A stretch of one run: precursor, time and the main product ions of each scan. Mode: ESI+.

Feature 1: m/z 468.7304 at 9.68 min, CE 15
176.8757[100%] 177.8804[1%] 178.8748[14%]

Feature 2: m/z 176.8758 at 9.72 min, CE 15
101.1049[45%] 104.0099[41%] 114.9023[56%] 121.8362[64%] 130.8555[41%] 136.0987[48%] 142.1061[94%] 153.8087[41%] 176.8741[100%] 176.8797[42%]

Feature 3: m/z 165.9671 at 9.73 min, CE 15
114.0572[100%] 135.0085[47%] 150.4733[39%] 156.5395[29%] 160.1092[45%]

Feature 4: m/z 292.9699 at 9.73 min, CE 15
137.0729[97%] 165.9685[44%] 167.9644[100%] 281.9585[44%]

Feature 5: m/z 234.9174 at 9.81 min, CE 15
104.9638[52%] 132.8821[71%] 138.8740[100%] 188.1425[36%]

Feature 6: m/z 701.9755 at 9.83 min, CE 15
176.8757[46%] 178.8745[11%] 212.8546[3%] 316.9573[4%] 334.9716[4%] 372.9220[3%] 452.6964[7%] 452.8885[5%] 508.6606[3%] 701.9753[100%]

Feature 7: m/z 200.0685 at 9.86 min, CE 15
101.9423[55%] 103.8574[42%] 109.0142[64%] 131.1543[51%] 145.0233[53%] 151.9190[100%] 166.8237[50%] 168.8241[63%] 183.1234[52%] 186.1947[42%]

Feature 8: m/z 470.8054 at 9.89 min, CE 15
176.8761[100%] 177.8805[2%] 178.8741[19%]

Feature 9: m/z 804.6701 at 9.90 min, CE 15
176.8757[100%] 178.8731[10%] 314.7874[42%] 316.7830[6%] 316.7935[3%] 370.7541[9%] 412.7643[25%] 414.7622[8%] 452.6991[8%] 510.7384[7%]

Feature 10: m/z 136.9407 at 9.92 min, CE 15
105.0346[74%] 114.1012[75%] 114.8586[49%] 118.0117[53%] 121.9786[66%] 122.0799[70%] 124.9625[47%] 128.9338[100%] 132.0226[47%] 134.9344[77%]

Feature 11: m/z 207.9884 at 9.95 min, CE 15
109.0892[100%] 148.1149[71%] 149.0878[99%] 179.1211[86%] 179.8619[67%] 193.1467[71%]

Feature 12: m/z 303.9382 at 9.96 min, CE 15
112.1135[8%] 134.0967[6%] 162.0556[9%] 170.2182[7%] 212.2383[100%] 213.2399[14%] 215.2494[10%] 221.1702[8%] 244.9195[7%] 250.9672[8%]

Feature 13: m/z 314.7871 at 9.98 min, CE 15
134.8834[1%] 138.0239[1%] 147.1179[2%] 168.0562[1%] 176.8755[100%] 177.8761[1%] 178.8732[23%] 178.9185[1%] 210.0813[1%]

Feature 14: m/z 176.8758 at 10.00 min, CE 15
103.1150[41%] 105.0772[22%] 129.9674[35%] 132.8820[34%] 147.0835[42%] 152.0592[22%] 152.0889[25%] 157.0804[30%] 172.1082[32%] 176.8721[100%]

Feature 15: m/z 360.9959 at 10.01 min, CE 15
119.0867[10%] 134.8836[10%] 140.0170[11%] 162.0934[10%] 189.0795[11%] 244.9038[13%] 246.8974[16%] 268.3004[100%] 327.3759[11%] 360.9936[17%]

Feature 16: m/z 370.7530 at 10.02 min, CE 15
119.0370[3%] 126.0380[3%] 136.0621[60%] 137.0672[3%] 138.0193[4%] 176.8758[100%] 178.8737[16%] 258.9674[3%] 316.7876[3%] 324.3259[3%]

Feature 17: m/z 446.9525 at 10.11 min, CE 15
130.0481[42%] 176.8719[57%] 178.8735[88%] 185.0977[46%] 210.8649[53%] 227.1484[45%] 322.0489[64%] 350.0108[90%] 389.9686[48%] 419.9437[100%]

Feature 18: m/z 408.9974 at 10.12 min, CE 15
123.0583[11%] 150.0931[12%] 157.0777[11%] 157.9994[13%] 176.8750[100%] 184.0885[19%] 218.0752[19%] 278.0961[15%] 347.0081[15%] 365.1625[31%]

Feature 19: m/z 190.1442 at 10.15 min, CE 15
102.0936[52%] 118.9093[54%] 120.1327[71%] 136.9269[67%] 137.0574[54%] 144.1131[100%] 145.1408[96%] 159.0625[65%] 188.2071[94%] 190.1424[77%]

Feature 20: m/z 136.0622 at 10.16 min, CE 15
119.0354[36%] 125.8283[45%] 126.7507[57%] 136.0597[100%]

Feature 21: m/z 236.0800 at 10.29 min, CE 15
121.0751[24%] 126.0233[24%] 143.8733[23%] 145.0908[17%] 162.0414[100%] 162.0490[18%] 163.1985[17%] 176.2028[23%] 210.2067[19%] 236.0817[43%]

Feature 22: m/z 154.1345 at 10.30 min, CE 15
108.0712[5%] 110.1184[5%] 117.0578[8%] 121.0863[6%] 128.0466[3%] 140.1554[5%] 154.1336[100%]

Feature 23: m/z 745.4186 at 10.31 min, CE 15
112.0873[2%] 130.0494[1%] 253.1653[8%] 399.2344[4%] 470.3101[1%] 617.3600[1%] 618.3589[2%] 727.4045[2%] 728.4003[1%] 745.4179[100%]

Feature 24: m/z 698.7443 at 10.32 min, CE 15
175.1310[14%] 212.8476[14%] 421.9416[17%] 489.3310[11%] 528.9353[14%] 575.3003[11%] 605.8091[13%] 629.6901[16%] 633.5806[15%] 698.7428[100%]

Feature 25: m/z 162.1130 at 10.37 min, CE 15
102.0901[12%] 103.0380[85%] 103.0951[15%] 118.0395[11%] 135.0595[23%] 162.1129[100%]

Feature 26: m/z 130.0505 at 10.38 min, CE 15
130.0518[100%]

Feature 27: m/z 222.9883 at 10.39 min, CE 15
123.0804[88%] 135.0919[60%] 144.0812[56%] 146.0614[95%] 149.1030[79%] 158.0978[63%] 163.9722[60%] 193.1337[58%] 208.1553[98%] 222.9845[100%]

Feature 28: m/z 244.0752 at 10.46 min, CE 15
103.0298[8%] 109.0407[12%] 109.0767[13%] 137.0171[10%] 141.0126[100%] 142.0179[20%] 144.1018[18%] 166.9909[13%] 168.0584[45%] 185.0620[59%]

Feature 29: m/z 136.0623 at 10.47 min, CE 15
120.0293[100%] 125.0463[79%] 136.0641[84%]

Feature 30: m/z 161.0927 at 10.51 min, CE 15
102.0913[100%] 107.0756[41%] 147.9359[17%]

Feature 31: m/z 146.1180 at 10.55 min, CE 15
101.0144[9%] 103.0316[7%] 110.8838[9%] 114.9299[16%] 119.8590[11%] 119.9569[10%] 120.0864[10%] 121.0752[19%] 139.8165[13%] 146.1210[100%]

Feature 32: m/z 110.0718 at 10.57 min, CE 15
103.7819[22%] 110.0710[24%] 110.0746[100%]

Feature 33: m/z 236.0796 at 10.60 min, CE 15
118.0499[65%] 120.0568[78%] 122.0618[78%] 131.0629[100%] 166.0722[53%] 174.1039[86%] 175.0510[68%] 185.0708[62%] 193.1152[54%] 220.1021[57%]

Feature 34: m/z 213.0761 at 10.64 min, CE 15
108.1389[23%] 111.0419[17%] 111.0474[20%] 120.9832[18%] 142.0520[52%] 158.0845[17%] 169.8335[26%] 170.0808[100%] 207.2135[47%] 209.9375[18%]

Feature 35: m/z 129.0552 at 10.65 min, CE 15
110.6349[100%] 112.6143[90%]

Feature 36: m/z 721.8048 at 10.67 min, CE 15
102.0569[3%] 104.0525[3%] 115.0883[4%] 146.0641[5%] 237.1341[9%] 254.1626[3%] 303.0998[4%] 365.1933[6%] 669.3513[3%] 721.8036[100%]

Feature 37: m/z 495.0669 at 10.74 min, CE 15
110.0738[34%] 184.0898[100%] 186.1096[69%] 199.0744[51%] 231.0783[36%] 259.1197[34%] 306.0049[33%] 348.0485[34%] 376.1969[50%] 495.0654[77%]

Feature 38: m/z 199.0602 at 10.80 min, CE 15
109.0771[85%] 125.0559[85%] 139.0835[76%] 140.0240[100%] 141.0348[56%] 158.0917[50%] 165.1025[56%] 168.0662[68%] 183.0606[56%] 184.0905[94%]

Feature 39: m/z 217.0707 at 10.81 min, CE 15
104.0381[49%] 112.0409[60%] 124.0631[47%] 130.0891[100%] 142.9688[58%] 143.0891[49%] 161.1077[51%] 164.0896[91%] 171.9956[65%] 211.9668[60%]

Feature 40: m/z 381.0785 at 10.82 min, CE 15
112.0416[20%] 125.0719[24%] 136.0634[100%] 137.0671[26%] 151.0771[22%] 156.1150[26%] 187.1070[58%] 247.9092[22%] 330.1987[26%] 341.0166[22%]

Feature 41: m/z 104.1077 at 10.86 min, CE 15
104.1070[100%]

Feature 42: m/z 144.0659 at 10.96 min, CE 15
115.0474[44%] 117.0521[48%] 118.0658[46%] 129.0491[73%] 144.0650[100%]

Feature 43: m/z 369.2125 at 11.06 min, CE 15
127.0334[22%] 128.1070[5%] 185.0989[6%] 186.1056[10%] 196.0969[8%] 241.1548[100%] 242.1584[15%] 324.1912[25%] 352.1846[15%] 369.2127[67%]

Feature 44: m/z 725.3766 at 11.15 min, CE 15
110.0722[48%] 120.0833[13%] 231.1219[14%] 271.1001[11%] 381.9995[11%] 422.1090[12%] 482.2463[11%] 701.7075[18%] 702.3577[16%] 725.3727[100%]

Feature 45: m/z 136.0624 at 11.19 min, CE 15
106.0941[2%] 109.0526[5%] 112.9684[3%] 112.9874[3%] 115.1259[2%] 116.0026[3%] 119.0352[100%] 119.1413[2%] 128.8712[3%] 136.0627[42%]

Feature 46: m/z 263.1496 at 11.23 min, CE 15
100.0755[3%] 101.0796[3%] 138.0552[2%] 139.0582[2%] 155.1194[1%] 156.1217[3%] 215.1390[15%] 216.1421[100%] 217.1447[18%] 263.1502[12%]

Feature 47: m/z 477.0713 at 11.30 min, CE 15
177.0627[31%] 186.9114[19%] 251.0657[23%] 278.0743[58%] 291.0056[20%] 320.0330[27%] 320.0393[26%] 348.0297[100%] 432.0479[22%] 477.0713[97%]

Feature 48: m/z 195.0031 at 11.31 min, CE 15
108.0535[100%] 115.0556[64%] 120.0762[51%] 123.0527[49%] 124.1022[69%] 135.0411[49%] 136.0766[53%] 137.1112[67%] 138.0771[97%] 138.0930[73%]

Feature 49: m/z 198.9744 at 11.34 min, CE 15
100.9384[100%] 113.8623[69%] 116.1153[63%] 121.0799[53%] 122.0558[47%] 134.1263[60%] 160.9830[91%] 167.1219[56%] 186.8741[61%] 189.7988[61%]

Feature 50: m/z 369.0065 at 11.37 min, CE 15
124.9385[50%] 142.9493[100%] 144.9282[24%] 158.0443[14%] 186.9111[18%] 241.1526[13%] 241.1586[15%] 256.9799[55%] 257.9855[12%] 369.0083[14%]

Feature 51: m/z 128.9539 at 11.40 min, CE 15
101.9123[33%] 105.0269[33%] 106.0900[37%] 122.8321[83%] 122.9702[100%]

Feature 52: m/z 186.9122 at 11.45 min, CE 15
186.9104[100%]

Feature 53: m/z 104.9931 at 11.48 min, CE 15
104.0515[100%] 104.4437[94%]

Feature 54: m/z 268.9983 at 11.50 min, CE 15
104.9938[39%] 118.9967[3%] 142.9683[2%] 145.8975[1%] 186.8500[1%] 186.9120[100%] 187.0055[2%] 187.1485[1%] 202.8822[2%] 236.1651[2%]

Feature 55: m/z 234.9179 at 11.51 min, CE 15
124.9362[4%] 128.9550[100%] 129.9549[3%] 129.9599[6%] 137.0173[10%] 157.0666[3%] 164.9321[9%] 189.0224[6%] 218.9429[3%] 227.0654[5%]

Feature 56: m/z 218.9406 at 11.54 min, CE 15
116.9930[96%] 135.9030[100%] 144.0789[36%] 150.8253[50%] 156.0740[53%] 164.9280[45%] 169.8834[60%] 175.2102[45%] 211.1714[44%] 213.7781[50%]

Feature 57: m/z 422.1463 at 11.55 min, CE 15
128.9542[100%] 133.0380[5%] 149.0146[7%] 186.9129[42%] 193.0588[19%] 234.9182[5%] 319.0852[11%] 335.0781[41%] 336.0808[6%] 340.8820[21%]

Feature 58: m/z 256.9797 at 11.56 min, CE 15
108.0443[24%] 108.0481[22%] 109.0743[31%] 124.9999[67%] 128.0835[25%] 158.1285[22%] 164.9298[28%] 186.9126[100%] 188.0795[21%] 203.1511[43%]

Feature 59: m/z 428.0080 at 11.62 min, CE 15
141.9854[14%] 195.9962[35%] 211.0073[15%] 213.0229[19%] 217.0562[100%] 239.0374[33%] 245.0505[27%] 340.0509[35%] 362.0309[88%] 428.0074[16%]

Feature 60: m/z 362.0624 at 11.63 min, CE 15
143.0322[67%] 152.0314[59%] 167.0441[28%] 177.0643[100%] 195.0748[31%] 195.9963[34%] 221.0554[43%] 223.0682[31%] 296.0860[63%] 305.0834[96%]

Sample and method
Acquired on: Waters SYNAPT G2-S
